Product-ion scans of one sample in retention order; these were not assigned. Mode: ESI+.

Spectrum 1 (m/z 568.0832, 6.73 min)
strong (>30%): 117.0865 411.3629 137.1036 108.0805 175.1295 233.1697 485.3826
medium (5-30%): 87.0372 99.0753 115.0703 566.4855 486.3883 166.1252 157.1206 204.1521 565.5645 412.3678 101.0908 309.2274 407.3029 231.1568 425.3112 118.0926 367.2635 291.2093 368.2749 349.2627 224.1648 565.4313 566.5750 176.1319 282.2830 177.1169 195.1459
weak (<5%): 253.1908 327.3292

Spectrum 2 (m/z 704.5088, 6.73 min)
strong (>30%): 701.5541 702.5551 117.0868 175.1292
medium (5-30%): 233.1738 365.1394 115.0718 108.0812 166.1240 176.1360 101.0910 195.1451 389.2577 409.7708 99.0762 349.2567 467.3077 383.2570 599.4329 262.1917 701.6395 135.0992 173.1168 583.8949 247.8333 525.8560 560.3599 704.5110 358.1991
weak (<5%): 267.1774 467.8031 505.3319 118.0886 291.2223 496.3224 157.1186

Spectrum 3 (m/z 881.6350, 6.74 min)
strong (>30%): 233.1739 175.1306 291.2137 117.0858 115.0701 204.1509 262.1912 137.1048
medium (5-30%): 387.2859 349.2611 166.1281 108.0806 224.1653 215.1622 101.0877 407.2897 177.1262 425.3106 99.0751 217.1044 378.2714 523.3829 878.7303 227.2004 310.2844 599.4330 214.9761 481.3360 291.7170 367.2700 426.3045 541.4003 823.6616 157.1171 234.1803 102.0961

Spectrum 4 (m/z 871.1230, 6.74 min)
strong (>30%): 871.1211
medium (5-30%): 175.1301 505.3393 233.1728 447.2919 737.4938 738.4985 215.1446 621.4186 867.6411 868.6686 302.2153 869.6103 186.1235 331.2140 563.3869 795.5341 389.2510 273.1856 117.0863 448.2987 863.6167 351.2337 854.5905 371.2490 503.3276 680.4673 863.0995 869.1341 868.6247 677.4454 564.3726 865.2537 853.5897 108.0782 561.3613

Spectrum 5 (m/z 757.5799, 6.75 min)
strong (>30%): 757.5806
weak (<5%): 227.2027 754.5938 754.6483 411.3734 233.1594 753.6205 589.4642 661.5032 741.7054 415.1857 755.5258 680.8456 141.1592 293.2113 722.1078 222.1080 295.1843 386.2092 755.4517 172.0947 195.0452 537.4977 754.3721 755.5975 189.0845 214.1370 337.1072 473.3304 496.3344 552.3160 557.4161 171.0985 185.1189 277.2231 309.2854

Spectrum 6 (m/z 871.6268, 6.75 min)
strong (>30%): 871.6219
medium (5-30%): 186.1209 869.6653 389.2524 737.5044 868.6600 233.1724 738.4977 622.4257 117.0861 331.2282 679.4586 795.5254 302.2115 115.0712 215.1411 563.3752 175.1254 157.1183 465.3400 796.5578 506.3420 244.1637 505.3435 867.6425 619.3990 447.2920 837.4902 118.0893 621.4166 371.2442 429.2855 604.4950 784.0707 491.2357 447.8159

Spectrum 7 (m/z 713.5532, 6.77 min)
strong (>30%): 713.5518
medium (5-30%): 175.1295 711.5744 117.0857 108.0816 233.1731 505.3329 195.1452 215.1451 487.3246 317.8877 115.0702 427.7978 244.1632 621.4187 711.1440 710.4769 204.1547 563.3835 118.0885 680.4630
weak (<5%): 99.0753 137.1043 224.1638 447.3011 349.2560 234.1695 235.1662 679.4585 291.2128 157.1183 554.3672 273.1870 343.2527 467.3124 564.3728

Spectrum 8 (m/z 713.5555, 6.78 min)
strong (>30%): 713.5555 175.1298
medium (5-30%): 233.1721 117.0883 711.5674 215.1408 447.2920 621.4205 679.4587 99.0764 166.1274 115.0713 137.1005 244.1643 101.0911 108.0828 711.1329 710.8039 505.3441 87.0375 185.1142 389.2490
weak (<5%): 563.3702 273.1863 407.2993 622.4177 395.2898 711.7946 710.4636 711.4773 249.0662 157.1206 680.4556 195.1459 186.1238 264.1838

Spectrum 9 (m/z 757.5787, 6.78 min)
strong (>30%): 757.5806
medium (5-30%): 753.6230 137.1032
weak (<5%): 755.6229 200.1477 706.1575 754.5874 389.1667 195.0954 689.1428 270.1375 265.1856 227.2047 589.4876 755.5530 412.2798 590.4874 663.4664 193.1558 499.3720 708.9554 729.4432 181.1467 411.3631 155.0864 755.1642 175.0128 263.1916 475.2986 727.3811 283.2601 366.1489 455.1162 485.1520 567.3474 652.3112

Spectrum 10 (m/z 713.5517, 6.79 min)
strong (>30%): 713.5544
medium (5-30%): 117.0878 175.1313 233.1719 711.5715 215.1418 563.3748 710.7950 505.3394 244.1635 679.4608 447.2966 99.0745
weak (<5%): 195.1374 137.1010 621.4183 115.0675 680.4644 186.1221 291.2178 87.0385 235.1601 108.0809 273.1842 234.1813 389.2496 711.1406 159.1377 101.0923 710.4582 711.4697 622.4225 483.3572 157.1237 231.1578 318.2178

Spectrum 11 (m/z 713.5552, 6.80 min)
strong (>30%): 713.5560
medium (5-30%): 175.1327 711.5771 233.1719 115.0711 563.3790 186.1217 215.1432 505.3394 99.0750 117.0888 447.2977 389.2575 711.4678
weak (<5%): 273.1828 711.1337 621.4258 680.4575 101.0911 679.4769 87.0378 710.8066 224.1653 253.8539 173.1153 244.1673 710.1326 448.2910 710.4897 317.8909 157.1073 215.1741 137.1021 257.1774 382.2718 279.1955

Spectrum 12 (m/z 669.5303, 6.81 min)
strong (>30%): 669.5267
medium (5-30%): 667.5534 667.5100 343.2093 394.2762 175.1299 648.5607 323.2818
weak (<5%): 365.1393 497.2639 666.3846 306.2612 281.2567 360.3022 374.2570 167.1373 426.3154 631.3793 481.7919 325.1935 253.2175 441.3589 634.5776 109.0938 390.3344 541.4513 653.5938 666.9781 286.1720 299.2479 636.4510 658.1873 171.0162 272.8932 503.1884 650.0187

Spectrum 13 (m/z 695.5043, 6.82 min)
strong (>30%): 695.5105
medium (5-30%): 117.0863 227.1992 175.1294 233.1755 447.2908 215.1451 108.0800 409.2668 166.1250 617.4614 496.3300 186.1199 621.4260 505.3357 137.1056 196.1356 247.8283 157.1034 244.1654 115.0715 99.0752 467.3076 563.3884 234.1790 177.1158 253.8416 680.4574 564.3735 693.5609 467.8124 380.2476 302.2084 438.2879 235.1562 292.2982

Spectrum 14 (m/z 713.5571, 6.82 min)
strong (>30%): 713.5521
medium (5-30%): 117.0870 175.1317 166.1252 711.5797 233.1715 157.1201 195.1479 710.8101 273.1892 115.0715 228.2044 679.4611
weak (<5%): 108.0810 710.4744 215.1462 447.2981 621.4147 99.0736 204.1519 302.2075 137.1048 244.1672 87.0410 349.2564 505.3340 711.5285 206.1392 367.2653 101.0906 375.9223 176.1299 331.2272 380.2498 227.1973 563.3743

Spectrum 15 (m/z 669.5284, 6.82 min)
strong (>30%): 669.5269
medium (5-30%): 667.5128
weak (<5%): 650.6060 666.5698 108.0843 299.1279 665.8873 666.4539 393.7142 331.3424 413.2484 667.3892 157.1136 366.7694 264.0049 468.3264 515.8434 554.3428 622.0172 637.4357 206.0897 255.2672 325.1875 423.3008 534.3903 218.1542 389.2322 469.3441 583.8434 642.2839 134.9693 201.1637 241.1670 279.2300 649.0941 366.1336

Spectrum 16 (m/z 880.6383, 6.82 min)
strong (>30%): 233.1734 117.0867 175.1302 115.0720 262.1984 291.2187 87.0388
medium (5-30%): 320.2331 407.3000 108.0820 217.1011 309.2742 159.1330 195.1467 349.2552 166.1221 101.0900 137.1030 378.2839 271.8889 173.1128 358.2637 483.3595 465.3412 715.5281 310.2893 484.3175 878.6258 100.0821 273.2213 368.2737 773.5612 853.6317 158.1306 227.1983 374.2450

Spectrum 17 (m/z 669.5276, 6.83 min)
strong (>30%): 669.5292
medium (5-30%): 667.5176
weak (<5%): 666.5378 667.4095 227.1983 225.1057 337.1125 667.7921 323.8430 654.8569 245.2279 585.3077 333.2517 667.6739 365.1360 228.1980 109.0660 255.0462 637.5861 227.0558 667.9006 123.0829 197.2203 225.1433 427.3081 648.6635 666.6569 159.1377 253.0946 255.2055 297.1647 482.3932 646.7857 655.3675 108.0803 115.0656

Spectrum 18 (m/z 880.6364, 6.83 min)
strong (>30%): 233.1745 175.1311 291.2178 157.1189 115.0702 137.1038 262.1904 204.1547 320.2326 195.1493
medium (5-30%): 117.0840 166.1275 309.2774 367.2699 320.7397 186.1247 292.2270 533.3287 87.0372 878.7192 234.1783 347.2425 465.3382 773.5638 823.5207 99.0735 368.2727 159.1322 417.2458 581.4290 395.7686 300.7384 349.2672 363.0068 416.8096 436.3185

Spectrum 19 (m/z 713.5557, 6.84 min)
strong (>30%): 713.5537
medium (5-30%): 175.1293 117.0878 291.2147 233.1726 679.4493 711.5748 137.1025 621.4207 273.1887 244.1616 99.0767 711.4715 711.1279 186.1238 204.1500 563.3710 166.1246 206.1394
weak (<5%): 389.2650 710.8104 87.0372 680.4709 195.1481 340.2364 447.2903 710.6176 302.2046 302.7091 505.3354 81.0250 427.3176 108.0791 463.3264 293.1984 101.0909

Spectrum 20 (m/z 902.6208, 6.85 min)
strong (>30%): 902.6209
medium (5-30%): 900.1515 900.6445 186.1209 899.1314 563.3777
weak (<5%): 679.4596 117.0884 175.1333 244.1645 899.6422 157.1011 101.0900 621.4232 262.1938 503.2421 795.5607 796.5449 233.1700 899.7371 505.3612 677.4415 622.4211 737.5013 313.2004 864.6237 156.0954 389.2737 389.7774 866.5161 159.1271 177.1528 302.7061 425.3249 849.1746 503.3463

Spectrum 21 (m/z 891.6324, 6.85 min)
strong (>30%): 355.0728 888.1014 888.6030 371.1025 117.0857 273.1870 887.6070 737.4902 233.1749 186.1253 563.3690 505.3385 185.1128
medium (5-30%): 215.1427 302.7088 99.0756 735.4854 270.7105 271.2155 373.0937 302.2032 157.1241 679.4647 175.1300 372.1016 889.0907 446.1305 223.0660 299.0636 356.0673 360.2463 416.0369 621.4290 115.0708 853.5815 389.2467

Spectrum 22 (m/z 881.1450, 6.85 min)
strong (>30%): 175.1309 233.1750 291.2141 108.0789 204.1548 262.1968 407.3003
medium (5-30%): 166.1241 117.0867 137.1064 101.0898 273.2008 309.2747 271.1991 231.1560 367.2696 349.2546 425.3141 195.1463 215.1592 115.0805 483.3419 378.2823 541.3977 350.2622 186.1206 158.1262 291.7182 310.2262 329.2382 253.1925 255.0073 87.0388 263.1935 349.6997 267.1578

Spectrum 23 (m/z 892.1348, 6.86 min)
strong (>30%): 273.1869 117.0861 186.1201 888.1050 175.1303 355.0704 737.5098 888.6039 302.2058 215.1438 679.4555 157.1212 244.1660 233.1731 505.3388 331.2307 621.4262 889.1064 157.1012
medium (5-30%): 371.0993 99.0761 445.1212 563.3740 360.2496 302.7057 889.6063 299.0598 887.6061 853.5881 389.2504 738.5126 418.2899 447.3057 476.3355 503.1076 795.5397

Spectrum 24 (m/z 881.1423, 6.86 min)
strong (>30%): 175.1306 262.1948 108.0806 166.1241 291.2151 233.1754 137.1047 117.0886 204.1532 157.1214 87.0379 115.0717 320.2357
medium (5-30%): 195.1515 99.0754 292.2245 349.2561 407.2961 483.3504 367.2734 101.0911 217.1042 159.1362 541.4025 425.3014 657.4781 309.2282 465.3579 273.2053 329.2391 853.5788 218.1047 234.1795 378.2802 378.7852 358.2644

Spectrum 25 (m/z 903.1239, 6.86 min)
strong (>30%): 903.1252
medium (5-30%): 901.6197 900.6531 900.1450 901.1486 273.1826 99.0743
weak (<5%): 186.1231 233.1753 157.1202 313.1985 679.4683 115.0730 737.5027 563.3805 899.6560 621.4203 796.5427 159.1344 447.3398 203.0927 389.2389 369.2593 853.5917 595.3879 823.1353 899.8990 234.1826 288.1819 343.0937 349.2570 678.4503 567.1132 585.4833 342.7472 313.7355

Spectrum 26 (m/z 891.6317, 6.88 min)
strong (>30%): 302.2074 273.1862 244.1649 175.1321 888.1010 215.1437 679.4576 186.1214 888.6010 331.2255 563.3778 505.3378 117.0862 447.2913 737.5078 389.2531 157.1177 302.7123 853.5740 101.0931 621.4222 331.7318
medium (5-30%): 233.1730 680.4697 360.2477 264.1800 795.5376 887.6027 561.3565 418.2889 889.6379 889.1032 115.0715 622.4223 214.1366 311.2104

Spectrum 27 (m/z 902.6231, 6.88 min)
strong (>30%): 902.6240
medium (5-30%): 900.1512 900.6495
weak (<5%): 244.1644 679.4572 899.6674 186.1206 795.5341 505.3438 117.0851 215.1467 175.1342 447.2916 621.4142 737.5038 563.3769 738.5127 387.2358 561.3728 391.2502 892.6308 118.0869 87.0377 853.5884 899.1320 901.0074 777.5807 311.2225 498.3340 650.4655 273.1980 898.7344 564.3677 287.6867 481.3133

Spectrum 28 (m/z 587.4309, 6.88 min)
strong (>30%): 117.0865 175.1329 108.0818 233.1726
medium (5-30%): 115.0707 137.1006 166.1285 176.1326 99.0722 87.0360 81.0645 204.1494 367.2788 483.3594 585.4390 101.0910 157.1170 559.3029 309.2073 425.3083 158.1263 484.3529 173.9446 349.2640 291.2188 502.9868 584.4781
weak (<5%): 97.0586 159.1151 293.1009 118.0881 123.0772 136.0965 165.1180 175.0938 195.0201

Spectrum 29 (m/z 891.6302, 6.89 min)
strong (>30%): 244.1646 273.1855 117.0870 233.1746 186.1217 215.1464 888.1058 175.1307 621.4153 447.2905 505.3391 302.2086 389.2668 331.2310 737.5027 795.5416 157.1193 679.4616 887.6008 360.2487 99.0745 888.6010 853.5770
medium (5-30%): 738.5065 360.7512 115.0719 101.0909 272.1772 235.1564 563.3780 291.2176 331.7327 564.3959 159.1346 534.3696 206.1385

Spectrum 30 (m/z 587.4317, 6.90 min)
strong (>30%): 108.0812 117.0867 175.1313 137.1026 166.1262 233.1737
medium (5-30%): 99.0761 115.0697 204.1506 118.0885 195.1496 234.1783 176.1308 291.2193 87.0386 231.1698 483.3519 320.2349 407.2978 349.2649 101.0937 157.1157 292.2238 109.0841 233.2024 367.2694 587.4313 495.9917
weak (<5%): 262.1992 411.9713 542.0295 133.0940 425.3343 255.2221 146.1074 194.1201

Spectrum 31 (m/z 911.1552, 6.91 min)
strong (>30%): 175.1311 233.1739 137.1034 115.0688 117.0856 157.1190
medium (5-30%): 262.1956 204.1526 101.0910 367.2659 349.2616 425.3049 291.2227 108.0808 300.2218 166.1222 909.6058 755.5629 195.1423 378.2850 320.2317 358.2642 908.5952 320.7398 417.3150 715.5306 282.2127 99.0749 416.3065 881.0884 909.0919 465.3417 292.2249 426.3204 329.2475 483.3616

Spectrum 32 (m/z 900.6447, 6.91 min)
strong (>30%): 900.6542 186.1213 679.4664 737.4999 215.1443
medium (5-30%): 117.0865 244.1655 157.1053 233.1733 273.1881 175.1298 505.3466 563.3737 853.5761 447.2885 108.0818 738.5077 899.1319 360.2507 177.1166 389.2759 457.3473 777.5236 115.0665 291.2209 320.7952 251.1852 331.2290 795.5330 897.6348 349.2686 185.1242 833.0311 156.0898 680.9407 836.9739

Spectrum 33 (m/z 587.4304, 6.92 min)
strong (>30%): 117.0861 108.0810 175.1301 137.1033
medium (5-30%): 233.1712 87.0380 195.1456 115.0709 166.1243 157.1198 204.1508 367.2691 99.0752 483.3537 291.2168 349.2574 118.0904 251.1870 309.2343 176.1361 411.3612 262.1955 407.2989
weak (<5%): 167.1249 101.0901 116.0747 173.1123 176.1180 294.0946 133.0826 368.2794 102.0889 160.1340 231.1562 306.2661 585.2314

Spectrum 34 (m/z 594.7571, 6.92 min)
strong (>30%): 117.0869 215.1488 175.1301 137.1052 233.1712 99.0746 108.0805 81.0243 591.5009 87.0398 563.3782 447.2903 166.1243 195.8045
medium (5-30%): 389.2504 505.3293 244.1629 506.3409 445.2805 195.1472 186.1207 157.1199 253.8439 292.2158 302.2082 100.0799 456.8315 564.3774 197.0991 309.3328 302.2276 546.3697 592.4619 259.8501 157.1039 206.1373

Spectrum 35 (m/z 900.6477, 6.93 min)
strong (>30%): 900.6467 186.1224
medium (5-30%): 175.1318 679.4603 505.3345 302.2087 737.4920 233.1753 447.2916 389.2651 795.5475 621.4084 680.4662 897.6823 898.6780 99.0708 563.3687 264.1767 854.5733 853.6002 215.1439 390.2525 898.1736 619.4004 157.1117 191.1208 738.5020 313.2030 117.0882 387.2261 506.3331 838.2010 371.2497 599.4290 622.4220 407.3038

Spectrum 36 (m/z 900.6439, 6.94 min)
strong (>30%): 900.6473 737.5038 679.4558 175.1285 563.3779 447.2905 233.1750 680.4622 621.4162 186.1239 389.2493 215.1453
medium (5-30%): 448.2929 898.1658 99.0765 157.1144 795.5405 429.2884 853.5771 505.3378 503.3078 738.5063 177.1125 206.1371 118.0892 796.5544 574.7731 854.5753 894.7642 899.1418 661.4535 837.4577 876.0547 197.1124 159.1376 898.6567

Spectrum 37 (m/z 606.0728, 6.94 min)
strong (>30%): 227.1977 228.2022
medium (5-30%): 117.0863 175.1297 233.1730 213.1238 371.2432 137.1017 174.0683 357.2047 319.1901 232.1145 365.1372 429.2908 603.4226 232.8120 575.4058 603.4844 99.0749 229.2130 233.1151 330.1726 227.1720 248.1398 604.4736 173.1176 497.3401 522.8311 249.0861 314.1493 329.1858 342.1900 487.3258 235.1608 322.2131 155.0761

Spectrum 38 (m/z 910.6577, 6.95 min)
strong (>30%): 175.1291 233.1751 291.2134 262.1954 117.0873 137.1029 195.1468 157.1180 908.5900 101.0894 115.0720 320.2348 387.2848
medium (5-30%): 108.0803 159.1356 204.1563 600.4368 349.2603 541.3904 425.3128 407.8131 231.1561 881.1542 483.3532 358.2632 234.1754 409.2713 300.2193 271.2026 320.7493 727.0301 291.2496 387.7777 881.5587 273.1837 350.2687

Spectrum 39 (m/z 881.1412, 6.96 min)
strong (>30%): 233.1735 175.1312 117.0864 291.2167 262.1951 157.1192 99.0755 349.2581 204.1510
medium (5-30%): 115.0710 195.1470 137.1040 108.0814 166.1227 349.7573 425.3076 367.2657 291.7169 234.1760 101.0924 87.0391 407.3011 292.2221 320.2425 483.3566 224.1734 215.1631 289.1949 347.2442 484.3626 416.3050 231.1554 715.5239 658.4816 378.7816 541.3909

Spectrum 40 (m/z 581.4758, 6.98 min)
strong (>30%): 581.4750
medium (5-30%): 263.2304 578.6600 579.4948
weak (<5%): 579.4680 175.1374 536.9947 137.1293 578.4958 265.0046 487.9286 417.0504 367.9287 409.1091 193.1221 262.2207 579.4141 226.1128 235.2398 237.0439 369.3572 411.3543 501.2732 281.2419 281.2623 370.1570 421.3469 494.8608 280.2710 293.2542 317.2436 407.2103 541.2608 579.6679 99.0723 259.2099

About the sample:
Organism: Homo sapiens
Instrument: maXis
Run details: clinical group: healthy; material: skin
Dataset: DrugMetabolism
Keywords: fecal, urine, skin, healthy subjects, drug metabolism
